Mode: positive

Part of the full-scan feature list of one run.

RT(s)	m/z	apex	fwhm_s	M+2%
915	688.681	2.2e1	4	-
915	589.541	2.0e1	5	-
915	547.502	1.4e1	2	-
915	500.520	1.1e1	3	-
916	660.649	3.3e1	7	-
916	596.613	3.3e1	5	-
916	182.195	2.2e1	10	-
916	470.481	1.9e1	4	-
916	137.965	1.7e1	12	-
916	258.911	1.4e1	3	-
916	102.132	1.3e1	5	-
916	111.279	1.1e1	15	-
916	534.514	4.4e1	17	-
916	658.636	3.2e1	4	-
916	691.650	1.7e1	5	-
916	207.024	1.6e1	3	-
916	124.970	1.0e1	4	-
917	117.963	3.2e1	19	-
917	466.427	2.3e1	3	-
917	483.453	1.6e1	5	-
917	178.997	1.0e1	8	-
917	508.486	4.4e1	8	-
917	574.528	3.6e1	4	-
917	656.613	2.1e1	4	-
917	666.687	2.0e1	5	-
917	643.618	2.0e1	6	-
917	612.640	1.8e1	6	-
917	103.960	1.7e1	7	-
917	896.467	8.1e0	4	-
918	540.555	4.5e1	3	-
918	512.526	3.5e1	9	-
918	526.531	3.5e1	4	-
918	486.510	1.9e1	3	-
918	517.466	7.2e0	3	-
918	144.985	5.8e1	21	-
918	508.493	4.5e1	4	-
918	634.636	4.1e1	19	-
918	256.920	3.0e1	5	-
918	587.537	1.4e1	4	-
919	114.014	2.7e1	8	-
919	537.530	2.2e1	3	-
919	518.480	2.0e1	6	-
919	559.509	1.3e1	6	-
919	636.637	5.3e1	5	-
919	101.509	4.9e1	43	-
919	650.654	2.9e1	9	-
919	569.585	2.6e1	5	-
919	591.580	2.5e1	3	-
920	498.508	3.3e1	10	-
920	607.599	3.1e1	4	-
920	586.532	2.4e1	6	-
920	182.189	1.7e1	7	-
920	429.326	1.0e1	5	-
920	507.280	5.7e1	11	-
920	562.546	5.5e1	4	-
920	580.579	4.8e1	5	-
920	564.556	4.8e1	5	-
920	534.509	4.0e1	4	-
920	138.982	3.6e1	12	-
920	588.550	3.4e1	5	-
920	110.021	2.3e1	14	-
920	626.583	2.2e1	4	-
920	244.893	2.1e1	9	-
921	522.505	5.1e1	20	-
921	608.622	4.8e1	8	-
921	702.690	2.0e1	8	-
921	450.387	1.8e1	4	-
921	102.509	1.5e1	18	-
921	573.521	1.3e1	4	-
921	550.540	5.5e1	6	-
921	223.994	4.6e1	18	-
921	538.545	4.5e1	5	-
921	544.493	1.8e1	4	-
921	467.292	1.7e1	4	-
921	495.475	1.4e1	4	-
921	730.714	1.2e1	5	-
922	568.583	4.1e1	5	-
922	662.674	3.0e1	7	-
922	577.564	2.6e1	4	-
922	506.488	2.4e1	5	-
922	338.346	2.3e1	5	-
922	508.281	1.9e1	8	-
922	485.297	1.7e1	4	-
922	511.507	2.4e1	13	-
922	483.477	1.7e1	8	-
922	718.718	1.6e1	4	-
922	677.693	1.4e1	4	-
923	614.572	3.6e1	5	-
923	532.486	3.1e1	5	-
923	541.209	2.1e1	4	-
923	700.668	1.9e1	6	-
923	103.961	1.9e1	4	-
923	485.492	8.7e0	4	-
923	172.985	8.3e0	11	-
923	610.627	4.8e1	6	-
923	575.540	2.8e1	9	-
923	589.556	2.0e1	4	-
923	649.642	1.9e1	7	-
923	544.501	1.7e1	3	-
923	654.611	1.6e1	5	-
923	478.442	1.4e1	4	-
923	125.969	7.7e0	4	-
924	554.578	4.2e1	5	-
924	560.528	3.9e1	9	-
924	630.597	3.8e1	7	-
924	506.474	3.4e1	8	-
924	244.888	2.4e1	5	-
924	523.521	2.3e1	4	-
924	704.702	2.0e1	4	-
924	241.893	1.7e1	7	-
924	663.481	1.1e1	4	-
924	538.535	5.8e1	5	-
924	507.272	5.1e1	8	-
924	534.501	3.8e1	6	-
924	600.558	2.9e1	7	-
924	623.627	2.8e1	5	-
924	607.611	2.7e1	5	-
924	497.490	1.8e1	6	-
924	357.262	1.6e1	5	-
925	546.502	3.4e1	6	-
925	101.963	1.7e1	6	-
925	334.312	1.5e1	2	-
925	113.520	1.5e1	6	-
925	495.479	1.4e1	4	-
925	445.324	1.2e1	7	-
925	542.208	1.0e1	4	-
925	137.970	1.4e1	5	-
925	124.970	1.0e1	5	-
926	536.525	5.6e1	10	-
926	507.279	4.9e1	8	-
926	541.556	2.5e1	4	-
926	507.470	1.9e1	17	-
926	670.632	1.6e1	4	-
926	716.702	1.3e1	5	-
926	638.653	4.5e1	5	-
926	572.524	3.2e1	5	-
926	593.580	2.8e1	4	-
926	525.526	2.5e1	14	-
926	182.192	2.1e1	6	-
927	142.991	3.6e1	6	-
927	651.670	2.9e1	6	-
927	103.957	2.5e1	6	-
927	714.689	1.6e1	8	-
927	580.581	4.5e1	5	-
927	630.613	3.5e1	4	-
927	138.977	3.4e1	7	-
927	607.604	3.0e1	4	-
927	621.623	2.6e1	6	-
927	117.964	2.5e1	12	-
927	532.493	2.1e1	4	-
927	183.962	1.5e1	6	-
927	696.658	1.5e1	6	-
928	608.611	5.8e1	9	-
928	650.668	3.9e1	8	-
928	498.501	3.5e1	4	-
928	642.591	2.8e1	5	-
928	511.516	1.8e1	3	-
928	704.718	1.5e1	7	-
928	100.106	9.2e0	4	-
928	590.572	5.4e1	24	-
928	618.606	4.0e1	10	-
928	615.549	2.1e1	5	-
928	541.213	1.8e1	6	-
928	399.320	1.5e1	5	-
928	655.593	1.4e1	3	-
928	481.312	1.1e1	4	-
929	526.544	4.9e1	6	-
929	576.546	4.8e1	3	-
929	563.538	3.0e1	4	-
929	154.973	1.3e1	6	-
929	494.796	1.2e1	4	-
929	538.544	5.3e1	4	-
929	634.636	5.1e1	6	-
929	618.593	5.0e1	4	-
929	526.532	4.9e1	6	-
929	565.557	4.3e1	6	-
929	702.682	2.6e1	6	-
930	562.540	5.0e1	4	-
930	534.510	4.8e1	11	-
930	284.920	3.9e1	4	-
930	313.903	1.6e1	6	-
931	648.636	4.9e1	4	-
931	662.663	4.7e1	7	-
931	589.564	3.0e1	6	-
931	645.624	2.7e1	9	-
931	484.491	2.4e1	4	-
931	357.268	1.7e1	4	-
931	927.267	1.4e1	4	-
931	145.956	4.3e1	5	-
931	660.642	4.2e1	15	-
931	572.533	3.1e1	5	-
931	453.797	3.0e1	4	-
931	575.536	2.7e1	3	-
931	692.702	2.5e1	10	-
931	504.463	2.4e1	7	-
931	701.697	1.2e1	5	-
932	634.626	5.4e1	6	-
932	536.529	5.2e1	5	-
932	142.994	3.6e1	15	-
932	511.509	3.1e1	5	-
932	480.456	2.9e1	7	-
932	661.656	2.9e1	10	-
932	690.700	2.2e1	7	-
932	556.464	1.9e1	3	-
932	401.304	1.5e1	4	-
932	554.566	5.4e1	13	-
932	597.623	2.1e1	8	-
932	500.523	1.4e1	4	-
933	666.682	3.1e1	4	-
933	100.960	2.7e1	8	-
933	138.980	2.5e1	5	-
933	478.452	1.9e1	4	-
933	514.534	1.6e1	6	-
933	624.647	3.9e1	5	-
933	498.507	3.8e1	4	-
933	605.584	3.4e1	7	-
933	313.274	3.4e1	9	-
933	520.491	3.3e1	5	-
933	537.523	3.3e1	10	-
933	658.623	3.3e1	5	-
933	656.610	2.8e1	5	-
933	113.518	1.0e1	4	-
934	582.593	5.8e1	13	-
934	115.969	4.2e1	2	-
934	653.673	2.1e1	6	-
934	684.647	1.8e1	9	-
934	456.462	1.4e1	6	-
934	560.523	4.3e1	8	-
934	565.564	3.4e1	7	-
934	666.690	2.7e1	5	-
934	241.887	1.9e1	6	-
934	102.087	1.5e1	9	-
935	549.529	4.1e1	16	-
935	603.573	3.4e1	5	-
935	542.573	2.8e1	4	-
935	486.503	1.7e1	6	-
935	726.681	1.5e1	4	-
935	165.993	3.4e1	8	-
935	526.548	3.3e1	2	-
935	600.557	3.3e1	7	-
935	623.650	2.7e1	5	-
935	492.459	2.2e1	8	-
935	675.648	1.8e1	5	-
935	136.026	1.6e1	9	-
935	696.647	1.4e1	7	-
935	545.498	1.3e1	4	-
935	246.895	8.2e0	3	-
936	618.605	5.3e1	7	-
936	604.588	5.1e1	6	-
936	650.666	4.8e1	8	-
936	522.502	4.5e1	4	-
936	539.540	3.4e1	11	-
936	649.652	3.1e1	4	-
936	569.591	2.8e1	8	-
936	528.561	2.4e1	6	-
936	548.520	5.3e1	10	-
936	630.593	4.5e1	9	-
936	684.657	2.3e1	5	-
936	861.467	1.6e1	5	-
937	115.966	3.9e1	17	-
937	617.593	3.4e1	8	-
937	586.552	3.1e1	5	-
937	519.480	1.5e1	6	-
937	691.712	1.4e1	4	-
937	124.968	1.0e1	6	-
937	554.574	5.6e1	7	-
937	595.605	3.6e1	4	-
938	512.520	4.4e1	4	-
938	547.513	2.9e1	5	-
938	125.974	1.1e1	4	-
938	478.423	1.0e1	6	-
938	540.547	5.3e1	11	-
938	638.659	4.8e1	15	-
938	611.635	2.7e1	4	-
938	470.474	1.9e1	3	-
938	856.519	1.6e1	5	-
938	712.674	1.5e1	5	-
938	101.972	1.2e1	5	-
938	443.341	1.1e1	4	-
939	632.622	4.9e1	5	-
939	602.579	4.5e1	5	-
939	650.655	4.3e1	6	-
939	644.619	3.2e1	10	-
939	649.641	3.1e1	4	-
939	506.467	2.6e1	5	-
939	110.021	2.1e1	16	-
939	628.585	3.6e1	9	-
939	494.474	3.5e1	8	-
939	660.656	3.3e1	3	-
939	520.484	2.9e1	5	-
939	612.644	2.5e1	6	-
939	668.647	2.3e1	3	-
939	670.620	2.2e1	6	-
939	102.510	1.2e1	7	-
940	508.496	4.4e1	7	-
940	506.486	2.6e1	5	-
940	514.531	2.3e1	7	-
940	675.673	2.1e1	4	-
940	715.204	1.9e1	7	-
940	624.652	5.4e1	4	-
940	546.507	4.9e1	12	-
940	574.549	4.3e1	7	-
940	635.630	3.7e1	8	-
940	644.611	3.6e1	6	-
940	575.544	3.4e1	6	-
940	302.906	1.3e1	8	-
941	610.628	5.2e1	14	-
941	622.639	5.1e1	7	-
941	619.602	3.5e1	10	-
941	678.691	3.0e1	10	-
941	601.564	2.6e1	6	-
941	718.732	2.3e1	6	-
941	714.692	2.2e1	3	-
941	507.456	1.3e1	5	-
941	113.520	1.2e1	3	-
941	525.528	2.5e1	4	-
941	702.711	2.3e1	4	-
941	497.503	2.1e1	5	-
941	643.604	1.9e1	6	-
941	495.474	1.8e1	4	-
941	528.553	1.6e1	3	-
941	545.497	1.5e1	3	-
942	540.556	5.1e1	6	-
942	385.357	4.0e1	4	-
942	549.526	3.6e1	10	-
942	537.522	3.1e1	4	-
942	631.599	2.8e1	14	-
942	665.686	2.0e1	5	-
942	408.352	2.0e1	5	-
942	458.473	9.1e0	5	-
942	568.581	5.8e1	18	-
942	561.534	2.7e1	3	-
942	511.513	2.6e1	6	-
943	602.564	5.4e1	20	-
943	674.665	4.3e1	3	-
943	700.679	2.2e1	9	-
943	527.549	1.8e1	5	-
943	588.557	5.2e1	20	-
943	245.883	3.4e1	3	-
943	547.506	2.5e1	4	-
943	357.264	1.9e1	12	-
943	244.890	1.3e1	3	-
944	182.967	4.6e1	10	-
944	680.685	2.4e1	4	-
944	685.645	2.0e1	4	-
944	712.679	1.6e1	4	-
944	584.502	1.5e1	3	-
944	637.641	3.3e1	5	-
944	523.505	3.1e1	3	-
944	688.677	2.9e1	12	-
944	701.673	1.8e1	4	-
945	522.508	5.0e1	12	-
945	553.553	4.6e1	3	-
945	565.561	3.9e1	4	-
945	468.444	3.0e1	7	-
945	673.640	2.4e1	4	-
945	533.488	2.2e1	3	-
945	117.961	1.9e1	10	-
945	490.443	1.5e1	3	-
945	140.959	1.1e1	4	-
945	534.506	4.2e1	6	-
945	623.634	3.4e1	8	-
945	556.577	3.3e1	4	-
945	645.606	2.5e1	5	-
945	103.960	2.2e1	22	-
946	636.645	5.9e1	22	-
946	548.520	5.5e1	14	-
946	551.529	3.9e1	6	-
946	518.477	2.3e1	5	-
946	535.500	2.2e1	5	-
946	681.719	1.8e1	6	-
946	443.330	1.5e1	5	-
946	124.091	1.1e1	5	-
946	510.355	1.0e1	4	-
946	581.590	4.2e1	19	-
946	223.995	3.8e1	9	-
946	715.201	2.6e1	15	-
946	497.485	1.7e1	6	-
946	408.367	1.4e1	4	-
946	207.016	7.1e0	5	-
947	572.500	3.3e1	4	-
947	182.190	3.0e1	8	-
947	639.659	2.4e1	6	-
947	598.640	1.7e1	4	-
947	136.029	1.4e1	5	-
947	588.552	5.2e1	10	-
947	664.679	4.8e1	22	-
947	644.615	4.7e1	12	-
947	546.505	3.7e1	14	-
947	658.632	3.4e1	5	-
947	452.405	2.1e1	8	-
948	577.554	5.0e1	13	-
948	574.531	4.4e1	9	-
948	567.578	4.2e1	5	-
948	541.561	2.5e1	5	-
948	720.718	2.2e1	6	-
948	512.411	1.3e1	5	-
948	746.739	8.1e0	4	-
948	522.513	5.0e1	3	-
948	397.224	5.0e1	3	-
